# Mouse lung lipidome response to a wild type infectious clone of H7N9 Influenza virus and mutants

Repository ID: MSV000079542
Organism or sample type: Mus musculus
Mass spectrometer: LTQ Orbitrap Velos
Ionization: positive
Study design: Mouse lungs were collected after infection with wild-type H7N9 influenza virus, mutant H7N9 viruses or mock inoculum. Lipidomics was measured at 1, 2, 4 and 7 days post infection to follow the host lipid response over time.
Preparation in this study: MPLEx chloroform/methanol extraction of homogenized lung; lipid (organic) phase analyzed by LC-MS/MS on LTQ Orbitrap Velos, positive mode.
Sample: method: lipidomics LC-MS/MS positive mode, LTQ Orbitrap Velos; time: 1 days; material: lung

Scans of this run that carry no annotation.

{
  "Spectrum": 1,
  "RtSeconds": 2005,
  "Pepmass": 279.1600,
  "peakList": [[148.9708,204],[167.0324,81],[205.0292,999],[219.1339,36],[223.2064,32],[243.2930,51],[251.2428,26],[261.1992,247]]
}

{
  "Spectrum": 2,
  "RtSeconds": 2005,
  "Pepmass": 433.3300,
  "peakList": [[98.9838,999],[149.0224,130],[208.9518,77],[210.9491,125],[313.2729,34]]
}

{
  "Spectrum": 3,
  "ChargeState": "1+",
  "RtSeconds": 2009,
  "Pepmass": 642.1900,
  "peakList": [[281.0313,407],[282.0101,280],[283.0621,445],[297.0953,358],[299.1000,444],[357.0819,434],[371.1343,290],[373.1115,295],[597.2033,999],[624.4498,396]]
}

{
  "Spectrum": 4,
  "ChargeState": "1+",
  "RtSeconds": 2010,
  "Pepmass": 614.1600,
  "peakList": [[281.0246,195],[282.9914,212],[297.0840,155],[299.0827,185],[357.0467,302],[371.0794,136],[372.1225,93],[373.0669,194],[595.5341,123],[597.0421,999]]
}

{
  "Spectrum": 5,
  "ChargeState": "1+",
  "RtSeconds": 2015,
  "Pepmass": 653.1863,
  "peakList": [[391.1814,320],[447.1644,999],[468.4753,177],[589.4888,307],[593.3787,183],[597.3762,269],[607.5792,180],[634.8586,211],[635.5396,458],[637.1613,160]]
}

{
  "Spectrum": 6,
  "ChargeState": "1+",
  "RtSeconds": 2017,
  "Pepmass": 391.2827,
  "peakList": [[113.0867,306],[148.9724,964],[167.0061,232],[260.1574,26],[261.0935,203],[279.1125,999],[373.3845,54]]
}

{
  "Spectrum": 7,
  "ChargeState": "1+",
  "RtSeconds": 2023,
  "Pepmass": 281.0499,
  "peakList": [[113.0514,45],[165.2168,56],[207.1695,66],[221.0204,112],[223.1304,74],[235.1804,74],[239.0913,78],[245.2274,191],[263.1686,999],[264.2608,67]]
}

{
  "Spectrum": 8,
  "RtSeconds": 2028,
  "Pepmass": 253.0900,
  "peakList": [[111.1143,75],[169.1232,97],[177.0807,82],[193.1242,163],[195.1047,750],[197.1907,110],[207.1362,176],[210.9970,956],[217.2622,159],[235.1691,999]]
}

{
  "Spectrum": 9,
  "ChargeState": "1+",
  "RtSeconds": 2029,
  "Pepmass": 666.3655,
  "peakList": [[184.0725,23],[223.0505,40],[271.2046,80],[279.1132,91],[335.1758,88],[433.1522,66],[453.1202,84],[509.1822,416],[565.2449,115],[621.3072,999]]
}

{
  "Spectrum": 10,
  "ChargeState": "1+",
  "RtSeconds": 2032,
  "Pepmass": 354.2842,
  "peakList": [[103.0908,999],[175.0535,681],[266.9532,52],[309.2324,42],[336.3770,102],[337.2355,307]]
}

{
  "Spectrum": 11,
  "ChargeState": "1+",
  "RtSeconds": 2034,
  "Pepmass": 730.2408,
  "peakList": [[146.9805,85],[184.0724,999],[259.9015,64],[273.7354,71],[277.2161,211],[355.0684,206],[412.0092,67],[473.3827,60],[589.4795,298],[601.8799,63]]
}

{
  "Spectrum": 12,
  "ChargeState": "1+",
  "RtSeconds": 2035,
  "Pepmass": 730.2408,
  "peakList": [[223.0924,194],[281.0789,179],[297.1195,128],[355.0473,530],[371.0508,619],[429.0852,933],[445.0994,999],[519.1426,187],[589.5448,585],[667.1672,450]]
}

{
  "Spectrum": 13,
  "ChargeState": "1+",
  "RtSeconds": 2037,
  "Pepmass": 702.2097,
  "peakList": [[429.1204,243],[445.2176,441],[503.2199,330],[570.3336,265],[626.6047,269],[642.6031,530],[667.1342,574],[683.6169,420],[684.5059,999],[685.4005,801]]
}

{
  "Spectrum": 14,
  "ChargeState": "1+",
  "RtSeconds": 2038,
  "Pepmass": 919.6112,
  "peakList": [[250.8383,272],[552.3794,222],[604.6078,233],[642.3443,220],[801.7668,315],[832.7484,548],[856.5409,342],[859.8899,250],[884.7235,223],[901.7007,999]]
}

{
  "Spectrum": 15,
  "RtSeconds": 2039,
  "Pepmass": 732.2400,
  "peakList": [[183.9939,999],[373.1417,73],[429.1565,81],[431.2013,183],[447.1652,139],[521.1614,81],[591.5209,69],[669.1735,128],[714.4628,81],[715.6190,81]]
}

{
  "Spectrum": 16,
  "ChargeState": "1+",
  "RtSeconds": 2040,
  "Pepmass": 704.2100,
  "peakList": [[184.0053,524],[184.9946,131],[563.4472,175],[606.5562,137],[617.3436,139],[644.5273,128],[669.2930,210],[685.5605,232],[686.5005,999],[687.6467,175]]
}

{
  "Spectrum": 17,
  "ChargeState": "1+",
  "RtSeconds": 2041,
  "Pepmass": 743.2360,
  "peakList": [[307.1896,242],[413.3077,271],[431.3431,494],[433.3204,999],[524.3699,744],[525.3806,679],[645.5665,376],[683.5582,622],[684.5099,334],[725.5706,893]]
}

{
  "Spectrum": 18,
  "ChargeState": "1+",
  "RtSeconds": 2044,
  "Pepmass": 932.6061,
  "peakList": [[284.7887,267],[450.2747,232],[572.7222,236],[626.6263,266],[672.6438,430],[686.8146,416],[847.7847,225],[872.6411,378],[887.4270,273],[914.7891,999]]
}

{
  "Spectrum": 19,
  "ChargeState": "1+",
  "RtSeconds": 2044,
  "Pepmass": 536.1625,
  "peakList": [[149.0443,559],[167.0547,139],[221.0833,111],[223.0623,97],[281.0501,727],[299.0606,999],[341.0163,89],[344.9748,257],[359.0270,144],[415.0350,369]]
}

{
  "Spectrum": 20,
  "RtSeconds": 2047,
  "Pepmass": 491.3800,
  "peakList": [[415.2001,103],[431.0910,170],[433.4258,191],[434.3869,99],[435.2782,159],[446.3024,280],[455.3821,181],[473.3781,999],[474.4006,140],[491.3857,261]]
}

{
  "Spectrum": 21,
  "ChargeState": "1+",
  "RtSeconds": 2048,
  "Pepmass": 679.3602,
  "peakList": [[494.3666,240],[515.0324,204],[581.5245,220],[618.5699,166],[619.4088,254],[621.5697,184],[634.5980,183],[660.7665,161],[661.5046,999],[662.5301,449]]
}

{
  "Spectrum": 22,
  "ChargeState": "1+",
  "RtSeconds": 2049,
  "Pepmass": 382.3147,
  "peakList": [[99.0710,39],[103.0229,999],[174.9661,415],[278.9967,37],[309.3170,39],[322.1308,56],[337.2768,277],[346.3405,55],[364.3302,458],[365.2874,69]]
}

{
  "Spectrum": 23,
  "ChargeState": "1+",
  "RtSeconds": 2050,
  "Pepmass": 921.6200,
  "peakList": [[675.4730,206],[689.0402,142],[717.5046,221],[830.3738,190],[832.7885,146],[833.8311,270],[836.8011,182],[863.6649,193],[876.8086,151],[903.6436,999]]
}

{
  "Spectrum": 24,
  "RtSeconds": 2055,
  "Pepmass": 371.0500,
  "peakList": [[116.9676,146],[159.0143,27],[195.0350,999],[268.9486,77],[285.0083,116],[310.9956,100],[329.0060,105],[353.0418,40],[355.0682,126],[371.0528,60]]
}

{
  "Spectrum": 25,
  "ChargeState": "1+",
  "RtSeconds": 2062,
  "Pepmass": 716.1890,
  "peakList": [[371.1425,44],[415.1108,49],[489.1317,57],[505.1308,178],[575.5008,43],[579.1264,51],[609.3540,39],[637.0974,163],[653.1350,999],[698.7644,51]]
}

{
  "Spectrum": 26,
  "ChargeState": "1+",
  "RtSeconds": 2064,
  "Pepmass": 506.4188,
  "peakList": [[123.1056,58],[155.0675,180],[419.4448,159],[443.4197,129],[446.5028,61],[461.3801,999],[488.5151,250],[489.3753,119],[490.1549,81],[491.0852,67]]
}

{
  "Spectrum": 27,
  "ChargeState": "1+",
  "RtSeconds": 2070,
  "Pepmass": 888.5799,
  "peakList": [[455.3604,212],[456.3642,444],[703.7078,790],[800.4447,999],[801.4937,278],[830.8302,94],[856.4768,104],[857.6371,387],[870.5995,485],[871.4351,117]]
}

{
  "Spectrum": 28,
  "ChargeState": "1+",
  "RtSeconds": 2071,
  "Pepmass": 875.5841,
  "peakList": [[219.1452,317],[552.4833,258],[690.6804,844],[770.4902,985],[788.7773,286],[789.6071,395],[817.4259,389],[830.5941,660],[857.5905,999],[858.4269,272]]
}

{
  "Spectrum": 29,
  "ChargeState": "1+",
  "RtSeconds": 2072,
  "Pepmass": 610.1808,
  "peakList": [[149.0441,493],[221.0830,561],[239.0936,259],[281.0496,332],[285.0081,999],[299.0602,454],[344.9748,157],[355.0679,918],[400.9827,275],[418.9932,142]]
}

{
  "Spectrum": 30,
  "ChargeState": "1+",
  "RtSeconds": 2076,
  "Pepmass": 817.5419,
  "peakList": [[176.9910,71],[184.0723,999],[185.0759,87],[195.0016,264],[219.1734,143],[313.2721,210],[415.2203,141],[433.2303,537],[487.2186,168],[505.2294,578]]
}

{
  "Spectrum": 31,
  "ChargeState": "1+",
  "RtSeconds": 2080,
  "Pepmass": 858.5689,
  "peakList": [[612.5741,48],[651.7556,51],[671.6921,89],[672.6289,64],[673.5813,999],[674.4680,86],[771.4814,592],[799.5607,46],[802.6571,100],[840.6572,293]]
}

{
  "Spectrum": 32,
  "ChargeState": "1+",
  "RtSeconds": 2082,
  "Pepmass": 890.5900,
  "peakList": [[647.9095,194],[651.6708,202],[705.7167,999],[803.6401,724],[809.7870,192],[827.7855,253],[854.6322,275],[858.7795,193],[872.6890,846],[873.5853,788]]
}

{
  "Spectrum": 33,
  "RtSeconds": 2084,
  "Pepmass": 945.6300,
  "peakList": [[362.2527,379],[468.3226,308],[552.3572,509],[592.3176,292],[647.6365,227],[685.4952,256],[686.4164,281],[770.6698,999],[900.7593,880],[927.5884,393]]
}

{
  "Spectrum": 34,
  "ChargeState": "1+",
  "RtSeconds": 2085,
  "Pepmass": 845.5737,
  "peakList": [[171.2012,28],[184.0722,190],[217.1575,138],[219.1730,999],[222.0122,32],[260.1618,82],[346.1742,130],[506.2366,46],[564.3415,32],[723.1539,29]]
}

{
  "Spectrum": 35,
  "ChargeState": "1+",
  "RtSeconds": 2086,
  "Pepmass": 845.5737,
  "peakList": [[217.0878,99],[219.0954,326],[346.1443,242],[564.3255,999],[576.3215,102],[632.3173,673],[660.7214,82],[688.5245,85],[782.5435,54],[827.6348,86]]
}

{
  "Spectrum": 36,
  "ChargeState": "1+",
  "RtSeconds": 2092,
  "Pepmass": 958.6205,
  "peakList": [[623.6134,970],[641.0225,430],[649.3766,400],[818.5348,603],[882.6759,686],[899.5889,999],[900.7225,965],[910.2712,398],[922.7286,540],[940.6736,489]]
}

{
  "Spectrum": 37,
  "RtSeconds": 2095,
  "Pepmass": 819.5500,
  "peakList": [[337.2585,165],[338.3650,203],[339.3491,197],[340.3413,188],[459.2884,191],[481.3132,581],[633.5613,168],[634.6181,999],[787.6525,143],[801.5409,501]]
}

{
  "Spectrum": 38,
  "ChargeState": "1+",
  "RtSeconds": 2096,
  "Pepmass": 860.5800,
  "peakList": [[653.6348,83],[657.5276,96],[675.7053,999],[742.6597,87],[762.7832,83],[773.5846,465],[786.6744,102],[813.8257,78],[842.5441,715],[843.3328,159]]
}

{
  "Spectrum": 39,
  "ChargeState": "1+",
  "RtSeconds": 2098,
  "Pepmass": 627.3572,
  "peakList": [[195.0053,540],[341.2968,999],[546.5499,156],[563.3942,75],[564.4911,104],[568.8488,80],[569.4915,128],[582.5366,120],[608.7169,80],[609.5573,249]]
}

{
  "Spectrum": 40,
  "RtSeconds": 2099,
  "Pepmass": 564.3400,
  "peakList": [[219.1730,999],[260.1628,281],[346.1743,343]]
}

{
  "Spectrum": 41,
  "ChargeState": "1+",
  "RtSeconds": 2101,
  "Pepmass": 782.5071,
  "peakList": [[184.0723,457],[219.1731,999],[260.1630,496],[303.1686,234],[346.1745,348]]
}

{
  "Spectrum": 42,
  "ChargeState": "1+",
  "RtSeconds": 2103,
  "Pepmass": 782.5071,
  "peakList": [[183.9944,65],[219.1264,45],[260.0606,412],[303.1045,102],[346.0856,466],[564.3338,999],[565.2114,24],[641.5870,33],[723.5298,30],[764.6243,24]]
}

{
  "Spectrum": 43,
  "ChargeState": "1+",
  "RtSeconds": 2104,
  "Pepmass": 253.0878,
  "peakList": [[169.0345,71],[193.1167,194],[195.0100,541],[196.0256,53],[197.1827,79],[207.2168,195],[211.0888,788],[217.1824,171],[235.2415,999],[236.0764,48]]
}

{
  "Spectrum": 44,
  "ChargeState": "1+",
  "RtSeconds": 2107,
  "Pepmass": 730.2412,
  "peakList": [[355.1683,474],[371.1682,585],[429.1683,966],[445.1905,999],[589.5925,348],[632.6688,236],[667.2845,460],[670.6445,291],[685.3521,589],[712.6117,605]]
}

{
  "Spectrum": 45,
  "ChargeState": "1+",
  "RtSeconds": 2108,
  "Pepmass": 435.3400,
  "peakList": [[127.1465,921],[128.1631,560],[141.0403,823],[142.0981,647],[276.1611,748],[277.1516,499],[290.1797,748],[291.1439,999],[322.9515,889],[417.4306,810]]
}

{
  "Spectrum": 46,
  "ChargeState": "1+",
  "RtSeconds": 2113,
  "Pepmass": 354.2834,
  "peakList": [[103.0904,999],[175.0771,745],[266.9336,32],[309.3012,25],[336.4024,105],[337.2785,346]]
}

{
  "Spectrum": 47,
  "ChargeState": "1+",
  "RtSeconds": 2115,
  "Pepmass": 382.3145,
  "peakList": [[103.0459,999],[175.0106,635],[319.1155,56],[322.2563,67],[323.2401,38],[337.1932,271],[340.2189,33],[347.3416,59],[364.2984,261],[365.2541,99]]
}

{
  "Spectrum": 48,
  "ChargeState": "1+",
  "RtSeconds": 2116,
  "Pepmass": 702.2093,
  "peakList": [[184.0873,165],[429.2213,130],[517.5678,140],[587.6370,109],[604.5000,175],[639.7484,100],[644.4059,130],[657.6013,192],[684.3069,999],[685.6381,617]]
}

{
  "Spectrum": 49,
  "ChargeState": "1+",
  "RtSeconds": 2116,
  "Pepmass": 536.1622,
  "peakList": [[149.0441,540],[167.0545,120],[221.0831,109],[223.0620,101],[281.0498,697],[299.0604,999],[341.0161,90],[344.9746,219],[359.0265,149],[415.0347,442]]
}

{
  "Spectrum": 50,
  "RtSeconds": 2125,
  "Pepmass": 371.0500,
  "peakList": [[129.0524,156],[147.0059,184],[195.0355,215],[241.1585,157],[259.1589,534],[310.9930,103],[325.3054,86],[329.0038,999],[353.0814,234],[355.0187,546]]
}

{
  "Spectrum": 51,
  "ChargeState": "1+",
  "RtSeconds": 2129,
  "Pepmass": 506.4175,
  "peakList": [[155.0967,155],[282.0252,69],[419.2386,91],[425.1454,121],[443.2089,126],[446.4316,120],[461.3149,999],[488.2438,270],[489.3351,158],[490.0771,69]]
}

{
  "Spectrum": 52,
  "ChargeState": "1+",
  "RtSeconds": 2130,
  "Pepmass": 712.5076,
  "peakList": [[361.1193,313],[394.2418,304],[450.4243,297],[456.2198,300],[576.6050,999],[614.5538,706],[631.2675,306],[649.6459,407],[694.5231,469],[695.5920,464]]
}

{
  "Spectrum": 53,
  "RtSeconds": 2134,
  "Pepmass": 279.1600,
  "peakList": [[148.9845,229],[163.1984,26],[167.1180,61],[181.1726,30],[205.0204,999],[219.2232,37],[221.1849,42],[223.1212,51],[243.2394,54],[261.2407,298]]
}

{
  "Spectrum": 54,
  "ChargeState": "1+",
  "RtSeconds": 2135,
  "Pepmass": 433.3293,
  "peakList": [[85.1046,282],[99.0776,139],[127.0488,502],[141.0435,615],[148.9407,98],[275.0464,864],[289.0417,999],[293.0947,193],[307.1390,204],[322.9024,20]]
}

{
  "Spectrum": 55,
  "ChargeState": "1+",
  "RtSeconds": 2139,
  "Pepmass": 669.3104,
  "peakList": [[129.0690,112],[147.0196,307],[165.0300,102],[205.0069,343],[257.0380,999],[261.0694,276],[271.0536,138],[369.1625,290],[407.0820,202],[463.1435,87]]
}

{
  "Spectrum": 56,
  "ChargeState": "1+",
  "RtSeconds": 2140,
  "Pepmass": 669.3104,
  "peakList": [[256.9730,60],[369.1487,432],[385.1656,90],[399.1338,34],[407.0888,458],[417.1873,36],[463.1314,999],[613.3081,40],[624.3507,34],[639.2521,61]]
}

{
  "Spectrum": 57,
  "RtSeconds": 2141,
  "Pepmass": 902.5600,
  "peakList": [[455.3426,342],[469.4518,288],[603.6584,319],[645.6793,274],[717.6638,763],[815.5662,999],[817.5792,540],[842.4768,281],[884.6470,750],[885.8738,319]]
}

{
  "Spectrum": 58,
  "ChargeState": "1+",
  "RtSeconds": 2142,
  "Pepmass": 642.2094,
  "peakList": [[149.0445,55],[223.0626,155],[237.0781,450],[281.0500,150],[285.0083,318],[299.0602,214],[341.0164,126],[355.0681,999],[359.0268,230],[429.0871,62]]
}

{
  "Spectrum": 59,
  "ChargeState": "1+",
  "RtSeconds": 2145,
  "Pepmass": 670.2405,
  "peakList": [[355.0848,569],[356.0825,774],[371.0995,511],[372.0649,516],[446.1415,406],[463.2098,197],[464.2024,333],[465.1950,193],[594.1778,999],[608.2135,206]]
}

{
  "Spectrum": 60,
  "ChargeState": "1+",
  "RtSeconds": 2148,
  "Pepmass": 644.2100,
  "peakList": [[223.0274,75],[355.0763,137],[356.1184,97],[357.0796,252],[371.0859,149],[372.1256,104],[373.1181,309],[447.1235,196],[595.0790,999],[609.1834,166]]
}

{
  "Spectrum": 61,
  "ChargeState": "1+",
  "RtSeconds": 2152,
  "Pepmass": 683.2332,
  "peakList": [[553.4312,224],[583.9559,280],[585.5906,322],[620.6116,258],[624.5873,365],[625.4799,392],[637.5129,323],[638.4728,801],[664.5483,365],[665.6233,999]]
}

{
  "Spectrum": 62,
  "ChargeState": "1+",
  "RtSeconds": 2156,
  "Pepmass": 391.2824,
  "peakList": [[71.0806,120],[113.1019,298],[148.9926,999],[167.0153,230],[261.0321,224],[279.1171,998],[345.0528,20],[373.3153,43]]
}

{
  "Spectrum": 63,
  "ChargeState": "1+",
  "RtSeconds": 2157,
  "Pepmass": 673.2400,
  "peakList": [[356.0460,375],[357.0517,508],[358.0531,447],[372.0680,283],[373.0510,348],[374.0935,300],[448.0927,278],[595.2684,203],[596.1365,999],[610.2139,298]]
}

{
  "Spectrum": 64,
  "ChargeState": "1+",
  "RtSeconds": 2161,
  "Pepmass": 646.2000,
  "peakList": [[357.0715,288],[358.0958,152],[359.0591,146],[373.0892,359],[374.0913,184],[375.0590,198],[449.1288,157],[596.4579,195],[597.1765,999],[611.1478,225]]
}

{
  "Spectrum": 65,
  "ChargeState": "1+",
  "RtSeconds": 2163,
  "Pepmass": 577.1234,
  "peakList": [[221.0173,315],[265.2608,166],[281.1379,159],[355.0829,417],[415.0572,276],[479.2843,156],[531.9074,295],[558.6461,316],[559.6180,999],[560.5790,153]]
}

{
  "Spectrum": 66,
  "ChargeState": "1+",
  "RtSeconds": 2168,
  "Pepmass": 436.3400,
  "peakList": [[98.9838,376],[100.1118,999],[102.0191,44],[108.9977,47],[147.1956,45],[149.0227,230],[150.0260,80],[167.0010,60],[324.2328,64],[394.8428,60]]
}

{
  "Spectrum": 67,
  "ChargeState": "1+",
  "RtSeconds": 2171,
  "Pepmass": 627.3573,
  "peakList": [[195.0110,437],[315.3124,78],[341.3293,999],[356.3403,141],[564.6200,149],[569.3409,72],[582.6257,157],[608.9179,131],[609.6803,190],[610.3651,145]]
}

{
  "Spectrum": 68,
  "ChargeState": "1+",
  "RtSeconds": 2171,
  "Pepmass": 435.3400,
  "peakList": [[95.0853,31],[98.9839,999],[109.1011,57],[121.1015,27],[123.1162,44],[149.0226,160],[150.0259,147],[151.0268,44],[208.9516,25],[210.9491,71]]
}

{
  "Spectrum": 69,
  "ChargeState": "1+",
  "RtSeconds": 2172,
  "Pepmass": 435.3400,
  "peakList": [[85.0996,410],[127.0410,646],[141.0927,718],[142.1494,457],[276.1486,911],[277.1257,999],[290.1326,720],[291.0749,915],[322.9791,517],[417.3599,735]]
}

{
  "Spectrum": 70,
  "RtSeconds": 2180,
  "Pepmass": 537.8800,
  "peakList": [[149.0443,251],[281.0501,143],[299.0609,266],[300.0614,160],[301.0573,168],[304.9030,249],[322.9134,411],[360.8375,287],[419.8508,999],[478.8633,553]]
}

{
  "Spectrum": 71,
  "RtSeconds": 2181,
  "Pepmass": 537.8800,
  "peakList": [[281.0158,161],[282.1058,93],[283.0034,145],[419.8723,54],[478.8504,67],[493.4731,53],[504.0505,177],[505.1108,375],[520.0490,651],[521.1417,999]]
}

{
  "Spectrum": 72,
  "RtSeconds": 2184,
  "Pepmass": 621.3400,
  "peakList": [[161.0450,48],[225.0282,151],[229.0502,81],[239.0325,159],[281.0805,39],[337.1618,159],[351.2263,42],[415.1849,999],[509.1775,85],[565.2954,363]]
}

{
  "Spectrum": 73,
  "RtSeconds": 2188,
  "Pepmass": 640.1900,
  "peakList": [[281.0020,968],[297.0048,999],[298.9933,278],[355.0348,442],[371.1845,117],[372.9512,155],[582.2925,71],[583.3575,227],[595.0278,577],[622.3905,185]]
}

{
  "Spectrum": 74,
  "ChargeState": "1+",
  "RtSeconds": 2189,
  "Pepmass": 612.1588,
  "peakList": [[149.0440,288],[221.0827,418],[285.0076,357],[287.0053,241],[299.0601,221],[301.0564,172],[355.0680,632],[356.0682,340],[357.0657,999],[402.9812,170]]
}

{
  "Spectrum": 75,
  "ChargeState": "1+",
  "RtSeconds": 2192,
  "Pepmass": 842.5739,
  "peakList": [[361.3043,53],[549.5916,63],[623.5909,151],[624.5551,402],[625.5205,999],[656.6988,49],[657.6219,323],[702.4891,47],[797.4965,56],[824.6689,189]]
}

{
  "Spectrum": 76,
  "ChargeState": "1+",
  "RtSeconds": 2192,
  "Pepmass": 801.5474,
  "peakList": [[203.0207,70],[219.0625,999],[560.2872,29],[672.2837,24],[727.8278,25],[728.4584,70],[783.7721,112],[784.5098,272]]
}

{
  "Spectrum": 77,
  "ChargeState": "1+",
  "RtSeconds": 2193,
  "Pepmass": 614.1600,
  "peakList": [[281.1388,214],[282.1031,146],[283.1619,204],[297.1281,272],[298.1767,173],[299.0845,327],[357.1772,207],[595.6846,105],[596.7075,600],[597.3196,999]]
}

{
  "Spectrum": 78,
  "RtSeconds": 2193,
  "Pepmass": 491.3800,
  "peakList": [[403.2062,22],[445.3958,156],[446.3542,999],[449.3333,35],[473.5052,122],[474.8232,22]]
}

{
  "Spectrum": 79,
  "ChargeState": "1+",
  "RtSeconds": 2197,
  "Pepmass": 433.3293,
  "peakList": [[99.0614,126],[127.0784,473],[141.1002,529],[148.9619,165],[275.0735,999],[289.0919,970],[293.1644,148],[307.1780,144],[320.9823,24],[322.9922,22]]
}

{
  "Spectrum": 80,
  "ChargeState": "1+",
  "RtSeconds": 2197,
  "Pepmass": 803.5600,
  "peakList": [[184.0723,505],[189.1260,89],[219.1731,999],[220.1762,553],[221.1799,148],[292.0818,56],[420.7222,60],[599.4601,53],[690.7615,60],[745.5067,51]]
}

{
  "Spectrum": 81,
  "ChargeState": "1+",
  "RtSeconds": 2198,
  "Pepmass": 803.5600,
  "peakList": [[203.0676,62],[219.0876,999],[220.0997,691],[221.0950,196],[562.2739,48],[618.4786,49],[730.5524,143],[754.6110,93],[785.8710,225],[786.5731,504]]
}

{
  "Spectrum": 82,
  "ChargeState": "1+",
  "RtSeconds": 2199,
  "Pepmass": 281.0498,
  "peakList": [[123.0730,71],[183.0876,58],[221.1443,330],[222.9674,49],[225.0826,68],[235.1793,138],[245.1938,221],[262.3066,140],[263.1736,999],[264.0060,86]]
}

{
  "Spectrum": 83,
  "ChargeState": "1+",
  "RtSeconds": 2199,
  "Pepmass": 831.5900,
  "peakList": [[116.9676,161],[184.0720,127],[195.0348,219],[203.1419,41],[219.1730,999],[220.1764,702],[221.1795,133],[283.0176,54],[591.0530,22]]
}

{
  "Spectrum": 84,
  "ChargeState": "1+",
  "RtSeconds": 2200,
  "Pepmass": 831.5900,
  "peakList": [[194.9951,52],[203.1090,74],[219.0850,999],[220.1141,677],[221.0927,172],[637.3689,503],[646.5457,97],[754.6866,51],[786.0765,49],[813.7286,108]]
}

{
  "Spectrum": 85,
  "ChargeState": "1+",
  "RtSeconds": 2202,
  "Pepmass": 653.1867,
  "peakList": [[195.0873,106],[391.1840,308],[447.2794,999],[468.5035,221],[589.5112,165],[590.4566,167],[595.4464,142],[597.4185,304],[634.7487,251],[635.4760,428]]
}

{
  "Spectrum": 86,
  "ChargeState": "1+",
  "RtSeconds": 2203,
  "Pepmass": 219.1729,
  "peakList": [[135.1722,141],[137.0912,112],[145.1139,485],[161.2073,260],[163.1251,349],[177.1694,120],[178.0345,299],[191.2021,145],[201.1892,709],[203.0571,999]]
}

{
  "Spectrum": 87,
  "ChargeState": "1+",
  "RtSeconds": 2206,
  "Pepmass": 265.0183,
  "peakList": [[149.0450,111],[167.1307,79],[191.1577,77],[205.1601,100],[207.2068,65],[219.0421,102],[229.1655,244],[246.2547,135],[247.1602,999],[248.0653,81]]
}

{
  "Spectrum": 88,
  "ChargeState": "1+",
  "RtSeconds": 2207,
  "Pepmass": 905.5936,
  "peakList": [[282.9518,46],[286.9428,32],[599.5272,203],[600.5336,999],[601.1906,32],[623.5203,27],[645.5471,280],[646.6150,29],[765.5397,148],[887.6064,52]]
}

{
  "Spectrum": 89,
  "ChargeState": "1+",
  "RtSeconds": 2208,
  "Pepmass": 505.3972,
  "peakList": [[281.0944,206],[283.0770,213],[417.2809,218],[445.3076,261],[447.3556,210],[460.2745,536],[469.5634,205],[487.4391,999],[488.5373,638],[489.2197,319]]
}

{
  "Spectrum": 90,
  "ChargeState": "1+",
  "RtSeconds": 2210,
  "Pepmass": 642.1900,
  "peakList": [[281.0326,808],[282.0877,546],[283.1089,666],[297.0704,740],[298.0995,414],[299.0690,719],[355.1627,460],[357.1219,637],[593.0008,368],[597.1045,999]]
}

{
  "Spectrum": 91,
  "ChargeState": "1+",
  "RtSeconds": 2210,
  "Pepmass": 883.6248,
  "peakList": [[100.1117,339],[219.1727,81],[283.0175,999],[284.0202,276],[285.0222,164],[313.2721,130],[446.1601,75],[447.1647,82],[601.5077,92],[623.4933,169]]
}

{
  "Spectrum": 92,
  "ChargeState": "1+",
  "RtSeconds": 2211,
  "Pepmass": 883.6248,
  "peakList": [[283.0102,178],[446.2008,57],[601.5684,67],[621.4845,165],[622.5814,245],[623.5110,999],[624.6290,47],[665.4073,78],[842.3812,134],[865.6500,107]]
}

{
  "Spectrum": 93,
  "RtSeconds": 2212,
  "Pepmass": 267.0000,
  "peakList": [[123.1262,127],[169.0272,164],[207.1558,124],[209.1537,122],[211.1333,225],[221.1717,181],[225.0937,93],[231.2437,212],[249.2673,999],[250.2994,86]]
}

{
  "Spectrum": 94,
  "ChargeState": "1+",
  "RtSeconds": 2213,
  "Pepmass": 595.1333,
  "peakList": [[184.0796,185],[281.0896,114],[355.0829,189],[356.1544,122],[497.2711,108],[535.2738,155],[537.3442,169],[576.5549,999],[577.5093,671],[578.3068,121]]
}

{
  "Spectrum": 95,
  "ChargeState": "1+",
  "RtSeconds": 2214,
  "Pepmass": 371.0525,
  "peakList": [[128.9494,94],[146.9590,86],[194.9760,244],[241.0738,103],[259.0999,323],[294.9383,91],[310.9508,99],[328.9742,999],[353.0874,236],[355.0467,592]]
}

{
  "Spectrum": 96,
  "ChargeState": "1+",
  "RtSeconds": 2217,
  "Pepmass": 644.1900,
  "peakList": [[281.0606,383],[283.1164,559],[299.1295,523],[301.1133,460],[357.1345,818],[581.3787,372],[595.1617,451],[599.3079,999],[625.5820,410],[626.5522,658]]
}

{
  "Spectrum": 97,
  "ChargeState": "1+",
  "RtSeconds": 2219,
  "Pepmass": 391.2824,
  "peakList": [[113.0915,344],[148.9363,999],[166.9563,228],[260.2576,27],[261.0712,172],[279.0510,995],[279.7233,44],[373.2763,73]]
}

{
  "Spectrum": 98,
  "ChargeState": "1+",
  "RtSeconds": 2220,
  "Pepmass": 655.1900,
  "peakList": [[195.0199,210],[351.2286,238],[574.4280,254],[591.3265,319],[592.4502,282],[595.4944,280],[609.7199,241],[636.7911,378],[637.5745,546],[638.3715,999]]
}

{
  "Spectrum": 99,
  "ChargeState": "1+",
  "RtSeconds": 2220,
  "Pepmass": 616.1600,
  "peakList": [[282.0821,81],[283.0168,269],[297.1273,84],[299.0984,394],[300.0387,82],[301.0367,215],[597.5541,240],[598.6013,425],[599.2179,999],[607.2421,98]]
}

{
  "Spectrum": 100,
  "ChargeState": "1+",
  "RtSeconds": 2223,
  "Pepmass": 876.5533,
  "peakList": [[577.6674,710],[616.5730,402],[632.6283,397],[658.3101,480],[691.6073,667],[815.6993,380],[831.1895,626],[844.7334,290],[858.5509,999],[859.8285,375]]
}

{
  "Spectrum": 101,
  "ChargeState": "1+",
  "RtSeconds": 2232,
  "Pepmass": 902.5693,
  "peakList": [[286.9423,999],[455.3829,133],[456.3381,135],[469.4039,189],[470.4027,206],[639.4885,124],[647.4746,124],[842.5948,175],[884.7264,201],[885.8064,68]]
}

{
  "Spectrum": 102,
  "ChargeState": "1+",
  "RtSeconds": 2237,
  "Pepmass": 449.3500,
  "peakList": [[99.0896,258],[141.0229,833],[142.0824,632],[289.1689,382],[290.1388,608],[291.0993,673],[307.2034,309],[308.2227,999],[309.1245,979],[431.2728,433]]
}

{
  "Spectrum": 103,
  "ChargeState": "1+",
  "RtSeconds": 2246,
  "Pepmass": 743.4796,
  "peakList": [[194.9072,829],[487.3921,40],[525.4133,28],[549.5226,710],[550.2775,24],[571.5411,999],[572.4253,21],[589.5768,98],[645.6160,23],[725.5656,37]]
}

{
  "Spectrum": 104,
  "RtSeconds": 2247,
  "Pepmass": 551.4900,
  "peakList": [[135.1481,186],[219.1959,293],[220.1504,271],[237.1855,941],[238.2299,999],[239.1892,845],[240.1815,568],[241.2412,197],[469.4020,202],[533.4546,210]]
}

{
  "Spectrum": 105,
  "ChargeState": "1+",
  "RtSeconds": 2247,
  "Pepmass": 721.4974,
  "peakList": [[96.0500,46],[100.1115,243],[155.0294,47],[163.0717,49],[184.0722,999],[185.0765,108],[257.8753,61],[331.3636,52],[366.8681,46],[541.1608,48]]
}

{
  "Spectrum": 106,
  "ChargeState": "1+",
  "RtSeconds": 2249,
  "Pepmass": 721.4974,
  "peakList": [[184.0784,573],[578.5997,399],[591.4272,332],[595.5255,667],[622.2780,259],[623.7820,334],[647.5474,255],[661.5189,404],[665.5143,463],[703.6367,999]]
}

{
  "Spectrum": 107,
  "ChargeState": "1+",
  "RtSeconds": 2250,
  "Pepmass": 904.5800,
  "peakList": [[91.0542,39],[95.0855,69],[119.0851,43],[184.0724,45],[203.1774,52],[286.9889,999],[287.9922,161],[304.9977,39],[313.2723,569],[599.4992,576]]
}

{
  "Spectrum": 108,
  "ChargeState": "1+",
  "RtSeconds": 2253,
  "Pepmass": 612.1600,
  "peakList": [[106.8713,30],[223.0623,525],[225.0417,142],[281.0498,703],[285.0089,110],[297.0811,90],[299.0603,916],[355.0680,999],[356.0702,33],[357.0647,114]]
}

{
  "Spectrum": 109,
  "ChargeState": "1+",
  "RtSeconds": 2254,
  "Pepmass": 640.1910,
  "peakList": [[281.0959,999],[296.9920,949],[299.0365,309],[355.0734,513],[373.0827,139],[583.3488,227],[594.3936,160],[595.2252,591],[621.5057,165],[622.5314,121]]
}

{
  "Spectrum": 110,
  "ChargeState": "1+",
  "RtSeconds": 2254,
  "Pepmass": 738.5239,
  "peakList": [[302.3065,307],[444.5242,257],[553.5912,308],[566.6838,403],[597.8043,370],[602.6364,416],[675.6082,376],[693.5394,287],[720.6027,999],[721.6702,520]]
}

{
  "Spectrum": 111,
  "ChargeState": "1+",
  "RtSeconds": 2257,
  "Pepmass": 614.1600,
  "peakList": [[223.0624,523],[225.0569,229],[281.0503,433],[283.0472,396],[299.0600,612],[300.0615,268],[301.0580,530],[355.0678,521],[356.0690,360],[357.0660,999]]
}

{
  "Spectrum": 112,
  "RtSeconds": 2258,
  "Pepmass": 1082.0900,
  "peakList": [[573.0818,115],[601.0715,547],[1046.0436,21],[1064.2926,83],[1065.0873,999]]
}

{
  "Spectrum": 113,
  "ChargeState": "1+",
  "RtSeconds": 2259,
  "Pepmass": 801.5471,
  "peakList": [[184.0660,56],[203.1116,52],[219.1147,999],[504.2165,29],[560.3445,33],[616.3224,34],[727.8568,52],[728.5654,74],[783.8745,170],[784.5817,299]]
}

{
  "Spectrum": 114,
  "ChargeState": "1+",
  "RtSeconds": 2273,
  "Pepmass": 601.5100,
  "peakList": [[204.1868,34],[269.0779,53],[270.1923,63],[271.1636,37],[313.2025,560],[314.2352,999],[315.2423,639],[527.5037,38],[573.0593,59],[583.6294,49]]
}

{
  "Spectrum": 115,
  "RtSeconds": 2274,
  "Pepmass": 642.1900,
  "peakList": [[195.0263,999],[297.1442,341],[299.1444,303],[355.2093,221],[357.0919,266],[444.9545,228],[593.2496,490],[597.6252,203],[624.5353,356],[625.5887,219]]
}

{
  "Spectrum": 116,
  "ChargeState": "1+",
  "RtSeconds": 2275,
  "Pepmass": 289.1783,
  "peakList": [[163.1341,109],[164.0125,102],[176.8394,74],[228.0927,96],[229.1148,194],[233.2679,71],[247.1025,245],[253.2053,191],[271.1772,999],[272.1417,106]]
}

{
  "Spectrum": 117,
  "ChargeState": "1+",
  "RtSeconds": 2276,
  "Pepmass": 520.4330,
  "peakList": [[254.1982,144],[282.0035,150],[446.4415,357],[447.4838,410],[448.2591,148],[475.4756,989],[476.4802,145],[502.5612,925],[503.4127,999],[510.8981,189]]
}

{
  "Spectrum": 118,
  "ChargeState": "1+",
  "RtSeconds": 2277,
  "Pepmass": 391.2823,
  "peakList": [[71.0729,105],[113.0342,300],[148.9610,999],[166.9382,223],[261.0031,222],[279.0553,990],[279.7001,26],[373.1639,60]]
}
